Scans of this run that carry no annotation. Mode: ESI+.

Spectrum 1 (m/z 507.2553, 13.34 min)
# Mass;Relative intensity
184.073;153
507.256;1000

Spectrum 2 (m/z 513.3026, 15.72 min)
# Mass;Relative intensity
104.107;28
184.073;106
513.303;1000

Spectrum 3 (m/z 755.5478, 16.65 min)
# Mass;Relative intensity
86.097;160
125.000;116
184.074;1000
185.077;61

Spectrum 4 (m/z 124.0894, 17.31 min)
# Mass;Relative intensity
83.061;55
122.097;152
124.087;1000

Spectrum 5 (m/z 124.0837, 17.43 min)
# Mass;Relative intensity
83.060;55
122.097;197
124.087;1000

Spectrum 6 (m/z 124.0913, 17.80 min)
# Mass;Relative intensity
122.097;229
124.088;1000

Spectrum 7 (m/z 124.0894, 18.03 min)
# Mass;Relative intensity
83.061;70
122.097;250
124.087;1000

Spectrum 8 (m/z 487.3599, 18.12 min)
# Mass;Relative intensity
313.275;135
314.276;66
487.361;1000

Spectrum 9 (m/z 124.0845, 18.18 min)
# Mass;Relative intensity
83.060;49
122.097;265
124.087;1000

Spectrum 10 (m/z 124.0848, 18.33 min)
# Mass;Relative intensity
83.060;55
106.065;40
122.097;184
124.087;1000

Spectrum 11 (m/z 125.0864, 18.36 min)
# Mass;Relative intensity
83.060;234
123.092;1000
125.090;456

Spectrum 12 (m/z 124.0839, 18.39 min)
# Mass;Relative intensity
83.061;48
122.096;208
124.087;1000

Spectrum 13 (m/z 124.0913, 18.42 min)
# Mass;Relative intensity
83.061;205
122.097;1000

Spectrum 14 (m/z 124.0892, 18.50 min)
# Mass;Relative intensity
83.060;49
122.097;235
124.087;1000

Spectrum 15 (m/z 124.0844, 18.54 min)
# Mass;Relative intensity
83.060;60
122.097;215
124.087;1000

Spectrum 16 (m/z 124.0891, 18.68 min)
# Mass;Relative intensity
83.060;52
122.097;308
124.087;1000

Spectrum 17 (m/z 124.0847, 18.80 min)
# Mass;Relative intensity
83.061;53
122.097;256
124.087;1000

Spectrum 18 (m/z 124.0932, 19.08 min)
# Mass;Relative intensity
83.060;148
122.097;1000

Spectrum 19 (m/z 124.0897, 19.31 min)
# Mass;Relative intensity
77.039;43
79.055;44
83.061;46
122.097;360
124.087;1000

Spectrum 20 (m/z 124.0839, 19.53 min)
# Mass;Relative intensity
82.065;31
83.060;78
122.097;282
124.087;1000

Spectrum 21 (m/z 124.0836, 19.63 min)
# Mass;Relative intensity
79.054;26
83.061;55
122.096;280
124.087;1000

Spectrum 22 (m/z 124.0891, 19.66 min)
# Mass;Relative intensity
83.061;62
107.073;43
122.096;343
124.087;1000

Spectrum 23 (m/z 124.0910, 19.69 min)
# Mass;Relative intensity
83.060;53
107.073;48
122.096;368
124.087;1000

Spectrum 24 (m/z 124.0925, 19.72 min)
# Mass;Relative intensity
79.054;100
83.061;163
122.097;1000

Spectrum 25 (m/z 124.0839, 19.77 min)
# Mass;Relative intensity
106.065;37
122.097;316
124.087;1000

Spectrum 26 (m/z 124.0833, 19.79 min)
# Mass;Relative intensity
79.054;34
122.096;399
124.087;1000

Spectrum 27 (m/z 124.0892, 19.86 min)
# Mass;Relative intensity
83.060;53
122.097;288
124.087;1000

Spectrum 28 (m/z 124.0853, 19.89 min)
# Mass;Relative intensity
83.060;43
106.066;41
122.097;329
124.087;1000

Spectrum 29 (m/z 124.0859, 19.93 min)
# Mass;Relative intensity
83.060;40
106.065;38
122.096;427
124.087;1000

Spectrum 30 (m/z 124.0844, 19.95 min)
# Mass;Relative intensity
82.066;35
83.060;60
122.097;345
124.087;1000

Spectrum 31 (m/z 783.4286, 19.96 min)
# Mass;Relative intensity
184.073;74
226.951;55
783.429;1000

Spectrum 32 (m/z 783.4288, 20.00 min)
# Mass;Relative intensity
184.073;88
329.028;52
555.222;58
783.431;1000

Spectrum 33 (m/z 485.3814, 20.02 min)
# Mass;Relative intensity
485.381;1000

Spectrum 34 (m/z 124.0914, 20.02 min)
# Mass;Relative intensity
83.061;169
106.066;111
122.097;1000

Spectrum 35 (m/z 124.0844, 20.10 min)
# Mass;Relative intensity
83.061;43
122.097;410
124.087;1000

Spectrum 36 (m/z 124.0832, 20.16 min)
# Mass;Relative intensity
82.065;52
83.061;53
122.097;382
124.087;1000

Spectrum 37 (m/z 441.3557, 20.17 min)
# Mass;Relative intensity
441.355;1000

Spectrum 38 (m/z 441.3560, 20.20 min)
# Mass;Relative intensity
441.355;1000

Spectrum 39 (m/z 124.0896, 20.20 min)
# Mass;Relative intensity
83.061;119
106.065;44
107.072;38
122.097;387
124.087;1000

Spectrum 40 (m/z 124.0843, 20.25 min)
# Mass;Relative intensity
82.065;29
83.061;42
106.066;25
122.097;232
124.087;1000

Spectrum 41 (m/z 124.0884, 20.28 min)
# Mass;Relative intensity
83.060;41
121.088;33
122.097;370
124.087;1000

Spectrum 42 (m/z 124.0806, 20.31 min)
# Mass;Relative intensity
79.054;98
83.060;144
106.065;109
122.097;1000

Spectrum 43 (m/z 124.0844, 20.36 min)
# Mass;Relative intensity
83.060;55
122.097;330
124.087;1000

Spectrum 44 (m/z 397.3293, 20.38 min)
# Mass;Relative intensity
397.330;1000

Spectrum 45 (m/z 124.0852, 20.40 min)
# Mass;Relative intensity
77.039;29
83.060;72
106.065;33
122.097;278
124.087;1000

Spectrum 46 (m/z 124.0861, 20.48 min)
# Mass;Relative intensity
82.065;23
83.060;63
107.073;21
122.097;278
124.087;1000

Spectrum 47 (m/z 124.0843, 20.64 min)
# Mass;Relative intensity
82.065;31
83.060;60
107.072;21
122.097;304
124.087;1000

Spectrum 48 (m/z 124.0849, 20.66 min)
# Mass;Relative intensity
79.054;27
83.060;62
122.097;227
124.087;1000

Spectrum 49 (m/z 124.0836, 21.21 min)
# Mass;Relative intensity
79.055;14
83.060;58
106.065;27
122.097;250
124.087;1000

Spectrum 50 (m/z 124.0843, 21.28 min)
# Mass;Relative intensity
79.054;26
83.060;62
106.065;17
122.097;281
124.087;1000

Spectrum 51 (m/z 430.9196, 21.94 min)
# Mass;Relative intensity
90.977;718
158.964;827
226.952;1000
227.955;49
429.318;323

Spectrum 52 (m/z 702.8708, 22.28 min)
# Mass;Relative intensity
90.977;344
158.965;111
226.952;1000
227.956;44
294.939;73
362.927;217
430.915;56

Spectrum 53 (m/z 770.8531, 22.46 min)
# Mass;Relative intensity
90.977;493
158.964;115
226.952;1000
265.963;44
294.939;153
362.927;412
430.914;200

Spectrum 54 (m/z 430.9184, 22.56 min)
# Mass;Relative intensity
90.977;647
158.965;716
226.952;1000
429.319;335

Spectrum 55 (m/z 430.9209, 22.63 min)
# Mass;Relative intensity
90.977;611
158.964;811
226.952;1000
227.954;51
429.319;215

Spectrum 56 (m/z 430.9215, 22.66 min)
# Mass;Relative intensity
90.977;703
158.964;920
226.952;1000
227.956;45
429.319;264

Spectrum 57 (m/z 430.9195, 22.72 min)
# Mass;Relative intensity
90.977;642
158.965;935
226.952;1000
429.319;215

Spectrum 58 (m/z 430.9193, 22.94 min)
# Mass;Relative intensity
90.977;674
158.964;894
226.952;1000
429.319;223

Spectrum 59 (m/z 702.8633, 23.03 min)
# Mass;Relative intensity
90.977;332
158.964;80
226.952;1000
227.955;40
294.939;125
362.926;229
430.914;89

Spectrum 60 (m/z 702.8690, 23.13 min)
# Mass;Relative intensity
90.977;284
158.964;84
226.952;1000
227.954;48
294.939;81
362.926;270
430.913;105

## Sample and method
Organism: Pseudo-nitzschia multistriata
MS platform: Bruker Daltonics maXis series
Study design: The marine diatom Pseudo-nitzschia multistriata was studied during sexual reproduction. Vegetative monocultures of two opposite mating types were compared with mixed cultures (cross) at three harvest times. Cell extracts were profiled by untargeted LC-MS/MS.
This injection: material: cell pellet endo-metabolites; medium: artificial sea water
Data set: MetaboLights MTBLS1714 - GNPS A metabolomics exploration of the sexual phase in the marine diatom Pseudo-nitzschia multistriata
